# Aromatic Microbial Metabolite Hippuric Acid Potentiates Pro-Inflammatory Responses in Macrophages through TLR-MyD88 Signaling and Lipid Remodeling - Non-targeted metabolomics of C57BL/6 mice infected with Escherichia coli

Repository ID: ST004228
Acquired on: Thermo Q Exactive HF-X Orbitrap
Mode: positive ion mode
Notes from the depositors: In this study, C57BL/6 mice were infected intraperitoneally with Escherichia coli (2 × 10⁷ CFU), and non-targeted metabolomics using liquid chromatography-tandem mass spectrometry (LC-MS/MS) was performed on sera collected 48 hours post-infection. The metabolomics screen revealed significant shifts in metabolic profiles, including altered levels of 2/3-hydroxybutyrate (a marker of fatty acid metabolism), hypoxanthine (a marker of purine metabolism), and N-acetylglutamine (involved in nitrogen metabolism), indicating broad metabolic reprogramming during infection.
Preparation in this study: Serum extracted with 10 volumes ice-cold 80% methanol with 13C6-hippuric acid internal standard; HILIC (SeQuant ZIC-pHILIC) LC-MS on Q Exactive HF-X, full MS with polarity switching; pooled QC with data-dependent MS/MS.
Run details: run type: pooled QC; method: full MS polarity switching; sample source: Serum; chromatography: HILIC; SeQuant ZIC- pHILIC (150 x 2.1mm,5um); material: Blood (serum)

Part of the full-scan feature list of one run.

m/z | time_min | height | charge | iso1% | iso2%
252.1083 | 8.09 | 4.5e5 | - | - | -
158.0816 | 8.09 | 3.9e5 | - | - | -
342.2029 | 8.09 | 3.9e5 | - | - | -
200.1134 | 8.09 | 3.1e5 | - | - | -
129.1026 | 8.09 | 2.7e5 | - | - | -
236.1133 | 8.09 | 2.7e5 | - | - | -
248.1134 | 8.11 | 1.8e6 | 1 | 10 | -
197.0902 | 8.11 | 6.8e5 | - | - | -
105.0682 | 8.11 | 3.1e5 | - | - | -
286.1403 | 8.13 | 1.6e6 | 1 | 12 | -
365.1748 | 8.13 | 6.5e5 | 1 | 28 | -
333.1694 | 8.13 | 4.4e5 | - | - | -
175.1136 | 8.13 | 4.2e5 | - | - | -
399.2513 | 8.13 | 2.7e5 | - | - | -
315.1590 | 8.15 | 1.6e6 | - | - | -
212.0900 | 8.15 | 1.4e6 | - | - | -
284.1345 | 8.15 | 1.1e6 | - | - | -
74.0966 | 8.15 | 9.1e5 | - | - | -
112.0760 | 8.15 | 8.5e5 | - | - | -
202.0691 | 8.15 | 6.0e5 | - | - | -
118.1229 | 8.15 | 5.7e5 | - | - | -
423.1836 | 8.15 | 3.3e5 | - | - | -
195.1233 | 8.17 | 3.0e6 | - | - | -
163.0605 | 8.17 | 8.6e5 | - | - | -
414.1412 | 8.17 | 3.6e5 | - | - | -
310.1138 | 8.19 | 1.6e6 | 1 | 15 | -
332.0958 | 8.19 | 8.3e5 | 1 | 15 | -
726.7757 | 8.19 | 3.2e5 | - | - | -
274.0927 | 8.21 | 9.8e5 | 1 | 15 | -
122.0846 | 8.21 | 9.4e5 | - | - | -
322.1073 | 8.21 | 6.9e5 | - | - | -
292.1032 | 8.21 | 5.6e5 | - | - | -
151.0969 | 8.23 | 3.4e6 | - | - | -
132.0659 | 8.23 | 1.6e6 | 1 | 6 | -
176.1286 | 8.23 | 1.3e6 | 1 | 10 | -
208.0644 | 8.23 | 5.2e5 | - | - | -
233.0639 | 8.25 | 4.7e5 | - | - | -
282.0997 | 8.28 | 3.8e5 | - | - | -
59.0607 | 8.30 | 3.0e6 | - | - | -
104.0728 | 8.30 | 4.4e5 | - | - | -
299.1356 | 8.30 | 3.7e5 | - | - | -
151.0970 | 8.32 | 3.5e6 | - | - | -
176.0922 | 8.32 | 8.8e5 | - | - | -
250.0515 | 8.32 | 7.9e5 | - | - | -
90.0553 | 8.34 | 5.5e6 | - | - | -
385.0043 | 8.34 | 6.5e5 | - | - | -
212.1046 | 8.34 | 5.3e5 | - | - | -
380.0490 | 8.34 | 4.5e5 | - | - | -
306.1553 | 8.36 | 3.3e6 | 1 | 14 | -
385.1296 | 8.36 | 7.8e5 | 1 | 18 | -
64.0161 | 8.36 | 7.0e5 | - | - | -
212.1213 | 8.36 | 4.0e5 | - | - | -
261.1216 | 8.36 | 3.5e5 | - | - | -
88.0760 | 8.38 | 3.7e6 | - | - | -
505.2266 | 8.38 | 6.8e5 | 1 | 31 | -
63.0912 | 8.40 | 1.3e6 | - | - | -
176.9717 | 8.40 | 9.6e5 | - | - | -
306.0306 | 8.40 | 7.9e5 | - | - | -
263.0744 | 8.40 | 6.2e5 | - | - | -
193.9984 | 8.40 | 4.6e5 | - | - | -
50.7629 | 8.40 | 3.0e5 | - | - | -
302.0716 | 8.41 | 6.3e6 | 1 | 5 | 2
383.1168 | 8.41 | 4.3e6 | 1 | 14 | 2
244.0798 | 8.41 | 4.2e6 | 1 | 8 | -
126.0224 | 8.41 | 4.0e6 | - | - | -
85.0287 | 8.41 | 3.6e6 | - | - | -
307.0270 | 8.41 | 3.1e6 | - | - | -
385.1508 | 8.41 | 1.7e6 | 1 | 12 | 53
301.0752 | 8.41 | 1.6e6 | - | - | -
418.1941 | 8.41 | 1.6e6 | 1 | 20 | -
219.0272 | 8.41 | 1.5e6 | 1 | 7 | 8
97.0288 | 8.41 | 1.5e6 | - | - | -
281.0306 | 8.41 | 9.0e5 | - | - | -
233.1139 | 8.41 | 8.5e5 | - | - | -
350.1817 | 8.41 | 6.1e5 | - | - | -
444.1528 | 8.41 | 6.0e5 | - | - | -
166.0868 | 8.41 | 5.8e5 | - | - | -
50.7626 | 8.41 | 3.9e5 | - | - | -
252.1448 | 8.41 | 3.6e5 | - | - | -
215.1030 | 8.41 | 3.0e5 | - | - | -
315.0888 | 8.41 | 2.9e5 | - | - | -
299.0629 | 8.41 | 2.7e5 | - | - | -
386.1472 | 8.43 | 6.9e6 | 1 | 13 | 3
134.0816 | 8.43 | 5.3e6 | - | - | -
391.1026 | 8.43 | 4.8e6 | 1 | 12 | -
59.0608 | 8.43 | 2.9e6 | - | - | -
74.0603 | 8.43 | 2.6e6 | - | - | -
390.1062 | 8.43 | 1.1e6 | - | - | -
109.0288 | 8.43 | 7.0e5 | - | - | -
333.0994 | 8.43 | 3.3e5 | - | - | -
198.0924 | 8.43 | 3.3e5 | - | - | -
245.1139 | 8.43 | 2.7e5 | - | - | -
291.1325 | 8.43 | 2.7e5 | - | - | -
198.9539 | 8.43 | 2.6e5 | - | - | -
276.0752 | 8.45 | 7.8e5 | - | - | -
449.1082 | 8.45 | 6.9e5 | - | - | -
282.0877 | 8.45 | 4.3e5 | - | - | -
185.5904 | 8.45 | 3.7e5 | - | - | -
323.0010 | 8.45 | 3.1e5 | - | - | -
265.0859 | 8.45 | 2.9e5 | - | - | -
